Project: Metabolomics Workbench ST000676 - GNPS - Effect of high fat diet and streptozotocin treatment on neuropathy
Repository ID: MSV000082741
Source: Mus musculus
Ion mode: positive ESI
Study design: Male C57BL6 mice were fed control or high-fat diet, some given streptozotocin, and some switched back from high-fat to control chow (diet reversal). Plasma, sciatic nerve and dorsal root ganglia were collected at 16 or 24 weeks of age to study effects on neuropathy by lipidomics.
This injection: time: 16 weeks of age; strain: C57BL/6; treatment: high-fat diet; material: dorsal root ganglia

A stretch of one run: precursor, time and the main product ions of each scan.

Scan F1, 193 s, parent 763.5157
309.2088/132; 365.2435/7; 383.2477/63; 401.2600/85; 419.2234/75; 419.3510/10; 475.2943/23; 615.4170/10; 616.4353/11; 630.4415/9; 635.4896/76; 635.5165/22; 653.5084/123; 690.4581/27; 703.5380/19; 727.5444/242; 763.5184/1000

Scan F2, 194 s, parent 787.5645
309.2095/177; 383.2441/58; 401.2581/34; 443.2650/760; 635.4896/49; 653.5081/82; 667.5267/36; 727.5426/324; 787.5572/1000

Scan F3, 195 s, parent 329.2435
59.0634/15; 71.0922/11; 96.0883/9; 98.9838/67; 135.0837/25; 149.0651/11; 163.1125/11; 174.9914/17; 250.9998/28; 253.0010/35; 270.1546/11; 310.3437/12; 311.2794/12; 311.3019/12; 311.3493/73; 312.2953/29; 312.3160/37; 329.2426/1000

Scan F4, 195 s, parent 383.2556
81.0706/39; 124.1162/20; 135.1148/31; 149.1401/25; 156.1376/27; 205.1917/21; 211.1790/21; 271.2042/36; 301.1411/697; 323.2259/1000; 324.2278/46; 341.2336/41; 365.3160/54; 365.3373/21; 366.3397/28; 366.3802/28; 383.2575/923

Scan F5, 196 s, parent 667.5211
59.0618/6; 282.3130/83; 282.3219/13; 309.2077/148; 323.2242/90; 323.2389/15; 327.2219/14; 329.2331/9; 367.2859/10; 383.2468/20; 383.2683/15; 413.2734/5; 607.3844/18; 607.5067/112; 607.5323/6; 631.6136/28; 632.5482/13; 667.5187/1000

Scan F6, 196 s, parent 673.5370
227.1276/24; 282.3138/40; 283.3136/46; 329.2425/1000; 329.3150/29; 367.2896/159; 367.3087/23; 382.2217/23; 394.2959/55; 399.2469/32; 548.0214/28; 664.9199/41; 673.5425/912

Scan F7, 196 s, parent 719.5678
184.0695/33; 329.2292/19; 329.2531/38; 377.1543/27; 413.2404/7; 413.2636/174; 604.5382/90; 604.5560/34; 659.3130/45; 661.2197/27; 717.2048/66; 719.5657/1000

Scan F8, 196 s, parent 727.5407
301.1396/22; 309.2082/114; 323.2289/57; 342.3775/57; 383.2357/62; 443.2698/212; 667.5237/1000; 689.4786/27; 727.5354/291

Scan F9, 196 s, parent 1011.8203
309.1911/45; 667.5211/1000; 667.5616/44; 727.5490/183; 951.6964/105

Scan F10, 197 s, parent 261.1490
98.9736/1000; 99.9780/53; 133.0859/274; 139.9951/94; 147.1043/192; 148.0981/128; 158.9908/133; 159.9901/400; 160.0354/267; 160.1158/267; 183.0951/143; 201.0536/150; 201.0676/150; 226.1458/159

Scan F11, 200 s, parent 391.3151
71.0874/30; 113.1322/26; 149.0229/1000; 167.0337/133; 261.1491/25; 279.1589/91

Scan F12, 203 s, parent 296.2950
121.0280/29; 149.0229/1000; 205.0849/181; 279.1591/196; 296.2947/222

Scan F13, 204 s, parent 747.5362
133.0861/13; 177.1080/8; 184.0727/8; 211.0622/17; 270.3276/10; 338.3904/37; 356.3917/71; 357.3750/33; 357.3936/35; 477.4063/19; 632.5624/15; 687.2615/31; 687.3770/23; 698.3945/59; 747.5392/1000

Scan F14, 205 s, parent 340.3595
57.0722/12; 252.2753/26; 257.1364/12; 282.3184/417; 294.3258/9; 295.3086/13; 322.3101/86; 323.2591/16; 323.3012/43; 340.3571/1000

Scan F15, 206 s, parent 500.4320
102.1314/11; 123.1148/8; 135.1137/13; 144.1016/13; 216.8808/17; 222.1390/11; 270.3158/46; 306.2712/7; 382.2615/102; 440.2232/12; 440.3500/24; 465.0986/16; 483.3587/16; 500.4303/1000

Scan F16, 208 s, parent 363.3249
107.0469/9; 127.0716/7; 127.0792/7; 139.0735/30; 149.0244/23; 209.1502/89; 251.0457/14; 251.1256/73; 251.1974/334; 254.2536/21; 328.2773/11; 328.3025/32; 345.2062/12; 346.3098/22; 363.3241/1000

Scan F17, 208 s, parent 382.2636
88.1140/34; 95.0818/35; 98.9718/47; 102.1312/37; 103.1311/86; 109.1014/25; 217.2119/27; 243.1680/47; 294.2790/94; 322.2408/449; 324.3282/239; 333.2655/50; 333.2840/194; 354.3718/628; 364.3849/46; 365.3181/81; 365.3475/98; 382.2615/1000

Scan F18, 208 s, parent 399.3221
59.0604/147; 83.0910/25; 88.1176/35; 145.0983/11; 175.0117/107; 175.0192/49; 199.0695/65; 256.9594/44; 268.2985/30; 269.3005/60; 299.1663/157; 317.1214/98; 338.9672/127; 381.3283/198; 381.3807/54; 382.3184/54; 382.3839/126; 399.3267/1000

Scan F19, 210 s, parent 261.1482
98.9742/1000; 98.9860/154; 99.9775/309; 135.0747/270; 140.0009/503; 141.0042/367; 158.9946/195; 159.0097/292; 160.0356/196; 201.0618/219; 244.1543/181

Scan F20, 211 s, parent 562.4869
149.0187/26; 149.0273/37; 205.0866/86; 279.1558/54; 279.1666/98; 282.3170/163; 283.3238/108; 284.2761/22; 284.2940/65; 284.3322/1000; 309.2816/56; 347.3380/48; 390.3804/38; 421.3626/456; 545.3398/30; 553.8521/121; 553.8820/45; 562.4800/271

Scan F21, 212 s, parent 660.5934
270.3151/1000; 391.2855/25; 660.5940/546

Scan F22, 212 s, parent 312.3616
57.0738/10; 71.0888/7; 221.1263/9; 226.2549/99; 242.2436/5; 252.2647/9; 256.2580/9; 267.2680/50; 270.2795/58; 295.1892/9; 295.2097/9; 312.3629/1000

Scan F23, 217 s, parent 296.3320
121.0275/31; 149.0224/890; 205.0858/152; 279.1587/155; 296.3317/1000

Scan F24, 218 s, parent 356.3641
59.0627/694; 249.1842/28; 296.2981/76; 298.3079/162; 321.3286/20; 338.3412/93; 338.3751/40; 339.3265/27; 339.3449/18; 356.3634/1000

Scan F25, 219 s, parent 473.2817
59.0639/73; 88.1107/45; 102.1284/32; 263.0416/67; 263.0538/21; 361.1575/137; 413.2642/602; 414.2591/65; 417.2009/58; 417.2276/283; 417.2592/26; 473.2779/1000

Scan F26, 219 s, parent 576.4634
149.0218/109; 205.0851/103; 279.1583/238; 298.3094/499; 298.3464/1000; 576.4553/74

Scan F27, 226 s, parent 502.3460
229.1439/31; 289.0962/23; 289.1081/18; 291.2363/17; 313.2688/30; 313.2877/26; 345.1601/100; 359.2152/47; 382.2645/19; 401.2251/632; 442.2767/17; 457.2865/700; 467.3645/35; 467.3843/50; 484.3314/22; 485.3452/61; 485.3694/77; 502.3526/1000

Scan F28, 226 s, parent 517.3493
59.0611/38; 345.1575/71; 401.2245/583; 402.2434/23; 457.2881/1000; 474.2986/47; 517.3441/809

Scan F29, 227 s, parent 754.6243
184.0708/20; 297.3526/113; 298.3082/63; 298.3165/25; 298.3507/631; 401.2038/29; 401.2288/131; 403.2178/44; 414.2711/30; 429.2436/15; 457.2857/197; 459.2931/78; 754.6142/1000

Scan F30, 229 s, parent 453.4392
59.0631/213; 102.1307/10; 175.1184/53; 352.3565/19; 393.0548/30; 413.2677/79; 418.3263/82; 421.3167/186; 435.4336/63; 436.3823/126; 453.4385/1000
